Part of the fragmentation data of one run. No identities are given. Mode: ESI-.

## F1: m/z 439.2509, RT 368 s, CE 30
84.938=5  85.972=1  99.926=2  100.933=6  116.928=27  117.928=1  359.020=1  375.156=1  377.251=4  395.260=9  421.240=3  439.251=100

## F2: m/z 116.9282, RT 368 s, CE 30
99.926=1  116.928=100

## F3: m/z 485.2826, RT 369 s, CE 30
53.921=4  100.933=14  116.928=13  160.842=1  485.280=100

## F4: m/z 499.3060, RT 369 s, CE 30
60.018=3  100.933=22  116.928=15  125.873=22  127.870=40  129.966=3  152.995=4  160.842=19  162.839=57  181.919=3  200.859=4  417.080=4  435.095=4  453.220=6  453.300=100  454.306=5  463.293=3  499.302=65

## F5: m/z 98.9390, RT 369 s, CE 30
97.931=1  98.907=1  98.939=100

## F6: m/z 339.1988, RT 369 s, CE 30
64.076=1  74.024=1  77.033=1  146.938=3  161.954=1  199.850=1  277.253=1  295.264=8  296.908=1  339.199=100

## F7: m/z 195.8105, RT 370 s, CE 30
128.010=3  160.842=88  195.810=100

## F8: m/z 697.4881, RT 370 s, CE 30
116.928=4  293.247=2  295.228=2  297.243=17  313.237=10  321.242=4  331.248=100  332.251=5  355.248=17  399.238=3

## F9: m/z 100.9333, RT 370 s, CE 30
99.926=1  100.933=100

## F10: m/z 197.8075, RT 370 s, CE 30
160.842=23  162.839=62  197.807=100

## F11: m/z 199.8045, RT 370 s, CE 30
99.926=1  162.839=46  164.836=41  199.804=100

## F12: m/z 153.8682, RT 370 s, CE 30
153.868=100  153.901=1

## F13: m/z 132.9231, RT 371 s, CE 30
100.933=24  115.920=100  116.920=2  132.923=40

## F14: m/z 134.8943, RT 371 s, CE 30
134.866=2  134.894=100  134.922=1

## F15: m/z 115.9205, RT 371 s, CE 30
99.926=5  115.920=100

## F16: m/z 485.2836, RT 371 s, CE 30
53.921=4  100.933=25  116.928=25  125.873=5  127.870=9  155.884=1  157.881=1  160.842=1  162.839=13  447.140=2  449.136=4  450.138=1  485.281=100

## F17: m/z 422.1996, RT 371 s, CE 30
100.933=100  116.928=4  404.189=3

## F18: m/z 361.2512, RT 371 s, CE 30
61.951=88  166.020=100  195.956=91

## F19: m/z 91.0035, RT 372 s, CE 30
44.998=100

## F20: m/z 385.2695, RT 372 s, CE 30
61.988=100  66.036=7  121.044=5  272.788=15

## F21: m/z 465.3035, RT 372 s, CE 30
96.960=8  465.303=100

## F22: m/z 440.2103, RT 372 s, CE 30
52.001=5  80.965=5  84.939=18  85.938=6  99.925=8  100.933=24  101.934=7  116.928=100  117.928=37  119.908=5  160.022=5  184.980=5  315.266=5  378.250=13  395.262=5  396.263=30  405.197=14  422.244=10  430.399=5

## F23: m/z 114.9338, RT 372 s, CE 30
97.931=2  99.925=3  114.934=100

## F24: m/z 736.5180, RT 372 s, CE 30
116.928=1  279.232=1  687.544=1  736.517=100

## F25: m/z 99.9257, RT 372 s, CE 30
61.019=1  83.931=3  99.926=100

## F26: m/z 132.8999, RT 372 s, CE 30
100.933=19  115.920=86  116.920=2  132.900=100

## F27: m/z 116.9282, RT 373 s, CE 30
99.926=2  116.928=100

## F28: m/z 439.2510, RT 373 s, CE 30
84.939=5  99.926=2  100.933=6  116.928=23  152.996=1  359.020=1  367.266=1  377.252=3  395.261=8  421.239=2  439.251=100

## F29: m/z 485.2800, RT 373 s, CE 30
53.921=4  100.933=35  116.928=30  125.873=2  127.870=3  162.839=5  449.133=1  485.280=100

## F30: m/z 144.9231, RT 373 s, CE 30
100.933=100

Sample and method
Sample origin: Mus musculus
Mass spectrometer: Thermo Orbitrap Exploris 120
Dose: 12 mg/kg
Extract: 80% methanol-water
Material: ileal contents
Time: 8 weeks
Strain: C57BL/6J
Treatment: sodium fluoride (gavage)
Data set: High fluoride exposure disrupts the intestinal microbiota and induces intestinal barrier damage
